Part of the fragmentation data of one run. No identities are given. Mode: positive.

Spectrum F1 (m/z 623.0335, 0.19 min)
major (over 15%)	393.9681,415.9742,475.9921,477.9854,540.0047,558.0172,623.0299
minor (up to 15%)	287.9424,289.9419,291.9412,292.9233,311.9455,331.9548,351.9581,353.9525,413.9770,416.9539,455.9889,457.9890,478.9804,541.0068

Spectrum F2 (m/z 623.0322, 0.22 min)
major (over 15%)	393.9677,475.9912,477.9913,540.0076,558.0134,623.0309
minor (up to 15%)	125.9949,206.9642,243.9417,248.9780,250.9007,267.9355,269.9972,289.9306,289.9994,329.9586,331.9564,351.9642,352.9375,353.9557,371.9605,394.9695,395.9673,411.9842,413.9565,413.9820,415.9734,455.9882,478.9925,541.0087,559.0146

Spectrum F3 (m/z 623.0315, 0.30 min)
major (over 15%)	393.9721,415.9726,455.9910,477.9907,540.0068,558.0205,623.0345
minor (up to 15%)	125.9899,269.9351,287.9498,289.9397,311.9494,331.9513,351.9589,395.9697,413.9801,457.9878,475.9927,541.0135

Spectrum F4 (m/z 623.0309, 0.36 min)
major (over 15%)	477.9902,540.0063,558.0159,623.0331
minor (up to 15%)	212.9128,245.9385,247.9318,248.9784,269.9983,274.9331,289.9395,290.9268,331.9492,333.9489,351.9597,353.9532,393.9751,395.9682,411.9746,413.9787,415.9697,455.9871,475.9955,476.9863,478.9826,541.0101,602.0222

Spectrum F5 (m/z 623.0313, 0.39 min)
major (over 15%)	393.9712,455.9847,475.9920,477.9891,540.0045,558.0152,623.0321
minor (up to 15%)	287.9460,289.9420,329.9566,331.9509,333.9501,351.9627,353.9567,395.9571,413.9749,415.9734,457.9876,478.9936,541.0004,559.0201

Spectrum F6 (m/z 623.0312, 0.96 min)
major (over 15%)	393.9662,455.9855,475.9955,477.9900,540.0062,541.0092,558.0146,623.0341
minor (up to 15%)	125.9919,269.9344,289.9459,329.9543,331.9549,351.9570,353.9581,411.9923,413.9752,414.9654,415.9770,457.9825,559.0153,602.0189

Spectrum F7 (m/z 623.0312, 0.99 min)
major (over 15%)	475.9939,477.9880,540.0040,558.0137,623.0313
minor (up to 15%)	185.9466,287.9418,291.9326,331.9518,333.9473,351.9630,352.9513,353.9539,371.9691,373.9639,393.9751,413.9819,415.9680,455.9868,456.9875,457.9902,541.0064,559.0144

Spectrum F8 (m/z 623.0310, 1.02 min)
major (over 15%)	413.9779,477.9883,540.0060,558.0183,623.0338
minor (up to 15%)	245.9370,269.9349,288.9330,291.9367,329.9605,331.9529,333.9439,352.9432,353.9566,371.9755,373.9538,393.9713,395.9727,415.9693,455.9872,456.9896,475.9864,496.0077,541.0167,542.0074

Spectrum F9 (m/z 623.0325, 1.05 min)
major (over 15%)	393.9702,455.9856,475.9961,477.9866,540.0070,558.0182,623.0316
minor (up to 15%)	125.9923,267.9408,269.9396,287.9496,289.9391,331.9574,333.9523,351.9581,352.9493,413.9776,415.9704,416.9490,478.9778,541.0104

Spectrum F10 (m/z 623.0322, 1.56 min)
major (over 15%)	393.9685,475.9928,477.9880,540.0048,558.0151,623.0310
minor (up to 15%)	145.9966,232.9185,269.9400,289.9462,331.9508,351.9535,371.9678,391.9768,411.9791,413.9716,415.9770,455.9895,457.9857,493.9939,541.0074,602.0209

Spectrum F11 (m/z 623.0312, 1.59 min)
major (over 15%)	475.9952,477.9875,540.0042,558.0159,623.0304
minor (up to 15%)	167.9992,229.9801,309.9487,316.9412,329.9524,331.9510,351.9604,353.9580,393.9712,395.9731,413.9690,415.9727,455.9873,457.9808,541.0121

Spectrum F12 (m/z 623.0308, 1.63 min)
major (over 15%)	393.9673,455.9904,475.9892,477.9879,540.0067,558.0139,623.0315
minor (up to 15%)	285.9525,289.9374,291.9378,309.9546,311.9454,329.9573,331.9524,351.9524,353.9453,413.9767,415.9712,457.9796,541.0076,602.0191

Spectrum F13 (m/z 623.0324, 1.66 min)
major (over 15%)	475.9901,477.9916,540.0050,558.0198,623.0317
minor (up to 15%)	247.9373,267.9452,269.9351,291.9388,329.9538,331.9559,333.9692,351.9613,353.9539,373.9545,393.9714,395.9664,413.9802,415.9706,455.9904,456.9825,457.9905,476.9922,520.0009,541.0068,559.0052

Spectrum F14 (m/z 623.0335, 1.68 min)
major (over 15%)	393.9686,475.9959,477.9886,540.0062,558.0201,623.0326
minor (up to 15%)	291.9376,331.9539,351.9565,373.9604,391.9727,395.9619,411.9808,413.9724,415.9744,455.9883,457.9897,478.9694,541.0098

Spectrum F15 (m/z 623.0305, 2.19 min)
major (over 15%)	455.9857,475.9895,477.9933,540.0055,558.0157,623.0323
minor (up to 15%)	288.9327,289.9449,329.9576,331.9534,349.9773,351.9615,371.9794,393.9715,411.9890,413.9732,415.9682,416.9605,541.0067

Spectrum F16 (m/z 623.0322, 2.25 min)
major (over 15%)	393.9669,413.9767,477.9899,540.0056,558.0157,623.0323
minor (up to 15%)	125.9898,245.9341,267.1177,268.9981,291.9418,331.9523,333.9491,349.9606,351.9592,352.9414,353.9516,354.9365,395.9690,415.9705,455.9846,457.9776,475.9937,478.9842,541.0035,559.0158

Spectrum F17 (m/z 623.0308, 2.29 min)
major (over 15%)	393.9666,455.9879,477.9877,540.0046,558.0184,623.0304
minor (up to 15%)	247.9326,287.9424,331.9520,353.9551,371.9637,413.9797,415.9723,457.9880,475.9891,541.0067,542.0129,559.0219

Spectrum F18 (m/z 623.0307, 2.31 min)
major (over 15%)	393.9726,455.9927,475.9908,477.9883,540.0040,541.0096,558.0152,623.0309
minor (up to 15%)	287.9478,289.9419,290.9238,291.9410,309.9495,331.9561,351.9637,352.1815,353.9542,413.9777,415.9749,456.9861,477.0012,478.9878,495.9996,539.9490,559.0167

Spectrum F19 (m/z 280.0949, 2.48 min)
major (over 15%)	92.0486,108.0433,124.0854,156.0099,186.0323,204.0434,213.1121
minor (up to 15%)	65.0373,80.0486,82.0632,93.0526,95.0591,96.0644,105.0414,107.0584,109.0452,120.0554,122.0703,123.0789,125.0880,134.0701,140.0131,157.0130,158.0697,181.9830,187.0335,188.0273,198.0903,205.0430,205.0810,206.0414,214.1124,280.0912

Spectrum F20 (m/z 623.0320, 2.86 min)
major (over 15%)	455.9860,475.9877,477.9905,540.0049,558.0129,623.0319
minor (up to 15%)	186.9660,227.9288,269.9360,279.1175,291.9446,293.1356,331.9597,351.1733,351.9567,353.9596,367.1676,381.1937,393.9713,395.9604,413.9665,415.9774,457.9803,478.9827,541.0063

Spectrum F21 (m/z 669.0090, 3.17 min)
major (over 15%)	165.0646,344.9998,346.9967,364.9851
minor (up to 15%)	151.9631,169.9764,171.9727,191.9288,197.0706,209.0782,223.0942,255.1227,274.0006,275.0003,275.9984,276.9969,281.1355,283.1167,313.0986,329.1522,341.1608,345.1111,346.0020,347.1968,348.0011,348.9878,349.1627,351.1376,365.1502,365.9958,366.9864,372.9490,395.2100,421.1187,622.9594,667.1848

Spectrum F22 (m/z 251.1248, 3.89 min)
major (over 15%)	205.0846,233.0799,234.0839
minor (up to 15%)	119.0834,123.0790,129.0666,131.0811,137.0933,139.0053,147.0788,149.0590,151.0374,159.0787,172.9855,182.9863,187.0738,190.0601,191.0685,193.0863,195.1045,203.0317,204.0375,206.0894,215.0706

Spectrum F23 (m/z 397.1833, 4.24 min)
major (over 15%)	105.0324,148.0746,233.0703,249.0649,250.0688,310.1089,311.1165,312.1197,339.1129,340.1135
minor (up to 15%)	77.0388,79.0539,91.0529,106.0376,107.0476,118.0637,120.0420,120.0786,130.0284,146.0225,199.0828,212.1036,221.0695,226.1206,234.0745,235.0850,278.0923,279.0934,293.1078,313.1203,321.0969,337.0956,338.0994,341.1191,341.1522,378.1180

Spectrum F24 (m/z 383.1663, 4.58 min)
major (over 15%)	234.0784,249.0658,250.0724,262.0720,305.1086,323.1179,351.1144
minor (up to 15%)	81.0709,85.0262,99.0425,121.0595,123.0790,125.0966,134.0947,135.0971,135.1160,137.0539,139.0779,149.1288,155.0724,165.0501,175.0272,183.0587,197.0786,209.0764,221.0731,251.0854,255.1181,292.1040,296.2000,307.1201,324.1218,325.1154,333.1030,352.1163,381.2271

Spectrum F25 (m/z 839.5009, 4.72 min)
major (over 15%)	839.4988
minor (up to 15%)	95.0471,97.0623,109.0642,123.0399,123.0761,139.0714,141.0874,169.0836,182.0899,183.0624,193.0820,195.0980,209.0757,211.0918,237.1077,249.1122,255.1178,265.1363,267.1244,277.1432,281.1327,295.1602,309.1624,311.1410,313.1741,323.1519,329.1595,377.2014,385.1813,415.1987,429.2181,437.1879,467.2543,481.2415,495.2513

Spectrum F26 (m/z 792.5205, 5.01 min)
major (over 15%)	792.5219
minor (up to 15%)	123.0428,123.0785,137.0567,171.0958,179.0662,181.0815,183.0635,193.0857,195.0941,197.0748,197.1179,209.0751,211.0976,223.0934,237.1031,239.1265,253.1411,267.1178,268.1207,269.1350,271.1055,283.1204,297.1296,311.1483,327.1412,341.1559,351.1694,362.2384,385.1815,407.1237,425.2116,435.1931,437.2214,477.2124,479.2565

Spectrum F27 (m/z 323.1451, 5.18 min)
major (over 15%)	176.1059,281.1639
minor (up to 15%)	97.0634,109.1031,123.0406,123.0791,125.0952,135.0793,137.0970,140.0756,148.0754,151.0723,179.1068,191.0661,209.0782,282.1673,296.1902,297.1916,321.1340,321.1968

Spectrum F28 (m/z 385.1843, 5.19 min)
major (over 15%)	106.0638,150.0539,311.1974,383.1863
minor (up to 15%)	107.0658,109.0976,111.0787,113.0592,121.0616,123.0406,123.0796,123.1158,131.0826,132.0434,139.0760,147.0791,148.1114,151.0565,153.0547,165.0518,179.0679,179.1026,181.0838,182.0828,183.0627,192.0986,193.1041,195.0983,197.0760,213.1272,237.1088,239.0888,255.1196,312.1737,312.1994,324.3271

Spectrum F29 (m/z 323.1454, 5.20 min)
major (over 15%)	176.1056,281.1645
minor (up to 15%)	107.0854,109.0992,123.0798,133.0983,135.0793,135.1146,148.0732,148.1140,155.0648,172.0859,177.1079,181.0857,183.0598,193.0833,194.1125,209.0766,219.0929,237.1043,253.1369,281.1072,282.1699,295.1800,296.1880,297.1896,321.1617,321.2375,323.1461

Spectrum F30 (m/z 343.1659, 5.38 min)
major (over 15%)	106.0640,150.0541
minor (up to 15%)	95.0865,97.0636,99.0455,107.0477,107.0665,109.0993,113.0575,123.0380,123.0791,125.0603,132.0423,133.0438,151.0560,183.0630,209.0818,245.1606,255.1182,341.2447

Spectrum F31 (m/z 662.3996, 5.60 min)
major (over 15%)	662.3997
minor (up to 15%)	97.0630,113.0577,123.0402,125.0193,137.0557,139.0719,179.1109,181.0818,193.0820,195.0974,196.1003,197.0775,209.0766,211.0962,221.1124,237.1085,253.1387,255.1180,269.1349,277.1337,293.1742,307.1496,323.1439,325.1649,329.1477,335.1467,336.1760,341.1514,355.1733,357.1486,361.2755,363.2070,365.1969,381.1942,385.1800

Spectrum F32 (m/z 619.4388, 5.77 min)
major (over 15%)	477.9895,540.0092,619.4367
minor (up to 15%)	97.0636,121.1003,123.0416,124.0834,137.0565,179.0661,179.1015,183.0980,191.0598,195.0956,197.0781,209.0750,211.0931,223.0920,251.1288,255.1210,277.1007,277.1380,283.1121,285.1234,291.1533,293.1725,313.1647,323.1478,329.1566,335.1803,393.9752,395.9610,415.9737,455.9904,475.9929,558.0132,559.0193

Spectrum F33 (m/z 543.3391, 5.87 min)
major (over 15%)	407.2399,408.2443,543.3424
minor (up to 15%)	97.0622,121.0619,123.0388,123.0790,137.0564,139.0747,151.0708,169.0867,181.0840,183.0623,193.0824,195.0991,209.0764,223.0898,232.1299,233.1120,237.1062,253.1023,255.1246,279.1541,281.1328,295.1490,321.1791,322.1840,323.1827,351.1768,395.2595,396.2600,409.2453,476.3018,487.2787,541.2672,541.3385

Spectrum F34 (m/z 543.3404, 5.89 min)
major (over 15%)	181.0816,407.2405,408.2412,543.3437
minor (up to 15%)	111.0766,113.0574,121.0596,121.1015,123.0389,123.0775,125.0945,137.0550,139.0739,164.0764,165.0901,195.0980,197.0804,207.0957,209.0784,223.0907,225.0754,237.1068,251.0903,253.1403,255.1176,267.1207,269.1327,283.1171,295.1155,295.1502,329.1541,351.1807,355.1711,487.2784,541.3035,541.3548

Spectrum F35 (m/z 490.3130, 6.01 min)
major (over 15%)	488.2988,490.3145
minor (up to 15%)	95.0847,97.0656,101.0590,109.0988,123.0387,123.0781,123.1148,137.0543,137.0947,139.0766,147.0799,159.0810,169.0988,182.0860,197.0771,197.0915,209.0775,249.1029,251.1275,261.1078,289.1069,291.1606,305.1717,329.1564,349.1717,369.1324,431.3175,431.3504,432.2395,433.2321,434.2495,435.2495,487.3604,488.3662

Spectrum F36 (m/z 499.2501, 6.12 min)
major (over 15%)	97.0625,99.0431,115.0716,121.0981,123.0400,123.1142,137.0558,139.0741,151.1493,163.0704,169.0820,177.0847,177.1281,179.0658,181.0824,193.0846,195.0646,195.0992,197.1151,209.0761,223.0917,225.0719,235.1282,237.1101,251.1241,253.1022,255.1205,265.1077,267.1216,269.1295,293.1341,295.1531,307.1520,309.1742,351.1826,369.1899

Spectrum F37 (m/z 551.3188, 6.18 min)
major (over 15%)	123.0410,193.0819,195.0983,237.1084,549.3427,551.3198
minor (up to 15%)	97.0639,123.0778,123.1154,137.0552,163.0706,169.0850,179.0665,181.0837,197.0771,205.0860,209.0755,211.0923,221.1108,235.0922,249.1428,251.0841,263.1261,277.1421,277.1784,279.1198,293.1669,295.1129,295.1524,307.1558,309.1328,309.1674,311.1429,365.1599,495.2640,549.2408

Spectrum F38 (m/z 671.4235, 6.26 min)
major (over 15%)	360.2133,407.2398,671.4234
minor (up to 15%)	123.0396,137.0568,138.0634,151.0707,179.0652,181.0800,195.0982,197.0765,209.0765,223.0943,237.1070,239.0853,253.1033,253.1400,255.1210,266.1500,267.1194,295.1524,311.1447,313.1610,329.1531,341.1623,351.1821,353.1558,361.2167,367.1694,369.1870,399.1965,408.2432,409.2450,615.3642,616.3605,669.4053

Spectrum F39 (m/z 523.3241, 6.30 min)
major (over 15%)	521.3085,523.3236
minor (up to 15%)	83.0854,95.0831,109.0999,121.0594,123.0395,123.1165,137.0585,177.0874,179.0644,179.1026,181.0847,183.0600,193.0807,195.0955,197.0801,209.0768,223.0902,237.1180,249.1075,251.1319,253.1410,267.1211,279.1174,283.1154,293.1349,295.1125,295.1434,321.1807,347.1820,391.1749,465.2446,466.2472,467.2620,468.2606

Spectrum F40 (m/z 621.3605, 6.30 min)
major (over 15%)	123.0392,181.0805,195.0995,477.9875,540.0074,619.4330,621.3635
minor (up to 15%)	137.0555,179.1051,191.0695,193.0834,197.0788,209.0769,211.0953,223.0968,235.1283,249.1091,255.1198,265.1073,267.1176,279.1200,283.1133,295.1504,309.1331,313.1589,321.1705,325.1612,329.1567,339.1316,341.1590,343.1731,393.9586,521.3065,558.0129,619.2884,619.3609

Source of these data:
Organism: ChrysosporiumMerdarium
Mass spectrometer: impact HD
Preparation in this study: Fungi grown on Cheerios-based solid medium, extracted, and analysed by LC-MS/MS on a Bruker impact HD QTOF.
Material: fungal culture extract
Medium: Cheerios-based medium
Title: Metabolomic fungi samples grown on a Cheerios-based medium UPDATED
Tags: Metabolomic, fungi, Microbes, Cheerios
Accession: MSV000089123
